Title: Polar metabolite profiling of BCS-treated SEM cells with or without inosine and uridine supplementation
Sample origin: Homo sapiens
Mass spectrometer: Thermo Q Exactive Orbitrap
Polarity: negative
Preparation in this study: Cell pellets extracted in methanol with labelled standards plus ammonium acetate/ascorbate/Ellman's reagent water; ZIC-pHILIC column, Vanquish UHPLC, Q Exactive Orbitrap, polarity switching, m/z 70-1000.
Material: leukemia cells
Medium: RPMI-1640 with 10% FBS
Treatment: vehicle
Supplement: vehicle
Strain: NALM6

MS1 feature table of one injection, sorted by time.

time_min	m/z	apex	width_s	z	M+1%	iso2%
13.94	128.037	9.6e5	87	-	-	-
13.94	80.965	8.2e5	19	-	-	-
13.94	226.997	3.8e5	74	-	-	-
13.94	228.994	1.4e5	75	-	-	-
13.94	562.972	9.3e4	35	-	-	-
13.94	175.018	8.4e4	90	-	-	-
13.94	315.036	5.2e4	41	-	-	-
13.94	174.103	4.0e4	18	-	-	-
13.94	156.003	3.9e4	25	-	-	-
13.94	245.039	3.3e4	57	-	-	-
13.94	243.180	3.2e4	14	-	-	-
13.94	137.045	3.2e4	15	-	-	-
13.94	204.031	3.0e4	6	-	-	-
13.96	178.061	9.4e4	30	-	-	-
13.96	444.024	4.8e4	18	-	-	-
13.96	132.087	4.5e4	18	-	-	-
13.96	245.087	3.4e4	20	-	-	-
13.96	157.052	3.1e4	12	-	-	-
13.96	127.041	3.1e4	33	-	-	-
13.96	394.999	3.0e4	20	-	-	-
13.96	287.041	2.8e4	18	-	-	-
13.98	369.198	5.7e4	18	-	-	-
13.98	211.061	3.3e4	20	-	-	-
14.00	195.087	2.5e5	29	-	-	-
14.00	208.987	7.1e4	43	-	-	-
14.00	356.976	5.7e4	108	-	-	-
14.00	121.001	3.1e4	17	-	-	-
14.00	139.011	2.6e4	17	-	-	-
14.02	196.977	1.0e5	18	-	-	-
14.02	205.095	1.0e5	26	-	-	-
14.02	156.079	6.7e4	24	-	-	-
14.02	293.053	6.4e4	30	-	-	-
14.02	301.051	4.4e4	21	-	-	-
14.02	330.980	3.3e4	17	-	-	-
14.02	443.935	2.8e4	19	-	-	-
14.02	341.109	2.8e4	17	-	-	-
14.04	182.110	5.3e4	25	-	-	-
14.04	207.015	3.2e4	15	-	-	-
14.04	187.072	3.1e4	29	-	-	-
14.04	563.975	2.6e4	17	-	-	-
14.06	183.114	1.1e6	24	-	-	-
14.06	131.084	5.7e5	26	-	-	-
14.06	394.944	4.4e4	10	-	-	-
14.06	203.021	4.4e4	45	-	-	-
14.06	210.932	3.0e4	15	-	-	-
14.06	280.982	2.8e4	29	-	-	-
14.06	236.005	2.8e4	23	-	-	-
14.08	442.932	1.7e5	25	-	-	-
14.08	254.016	1.2e5	63	-	-	-
14.08	235.079	8.4e4	25	-	-	-
14.08	128.000	4.7e4	74	-	-	-
14.08	379.206	4.7e4	14	-	-	-
14.08	444.927	3.7e4	13	-	-	-
14.08	138.003	3.4e4	41	-	-	-
14.08	365.994	3.2e4	11	-	-	-
14.08	191.012	2.5e4	24	-	-	-
14.10	206.031	3.7e4	32	-	-	-
14.10	459.042	3.4e4	20	-	-	-
14.12	235.171	3.5e4	45	-	-	-
14.12	210.984	2.9e4	21	-	-	-
14.14	138.095	2.0e5	25	-	-	-
14.14	263.041	3.3e4	26	-	-	-
14.14	123.058	3.3e4	7	-	-	-
14.14	171.031	3.1e4	13	-	-	-
14.14	442.962	2.9e4	17	-	-	-
14.14	182.994	2.8e4	24	-	-	-
14.14	169.989	2.5e4	10	-	-	-
14.16	136.893	4.0e4	46	-	-	-
14.16	465.052	3.7e4	27	-	-	-
14.16	111.030	3.4e4	21	-	-	-
14.16	94.984	2.8e4	16	-	-	-
14.18	89.024	6.4e5	8	-	-	-
14.18	134.896	8.8e4	56	-	-	-
14.18	417.068	6.4e4	115	-	-	-
14.18	117.930	6.0e4	52	-	-	-
14.18	291.953	4.7e4	155	-	-	-
14.18	220.147	3.1e4	31	-	-	-
14.18	150.003	2.8e4	33	-	-	-
14.20	80.965	8.0e5	14	-	-	-
14.20	239.141	3.6e4	81	-	-	-
14.20	206.047	3.1e4	8	-	-	-
14.20	197.997	3.1e4	62	-	-	-
14.20	175.036	3.1e4	20	-	-	-
14.20	169.027	3.0e4	13	-	-	-
14.22	277.056	2.5e5	18	1	15	-
14.22	445.062	3.4e4	14	-	-	-
14.22	175.088	3.4e4	62	-	-	-
14.22	381.031	2.9e4	19	-	-	-
14.22	265.056	2.8e4	6	-	-	-
14.22	155.011	2.7e4	27	-	-	-
14.24	259.046	2.5e5	18	1	12	-
14.24	256.978	5.7e4	23	-	-	-
14.24	151.041	4.0e4	49	-	-	-
14.24	118.010	2.7e4	15	-	-	-
14.24	108.005	2.5e4	10	-	-	-
14.26	149.010	7.2e4	16	-	-	-
14.26	207.016	4.3e4	23	-	-	-
14.26	270.976	4.3e4	20	-	-	-
14.26	197.978	3.4e4	43	-	-	-
14.26	200.003	3.2e4	49	-	-	-
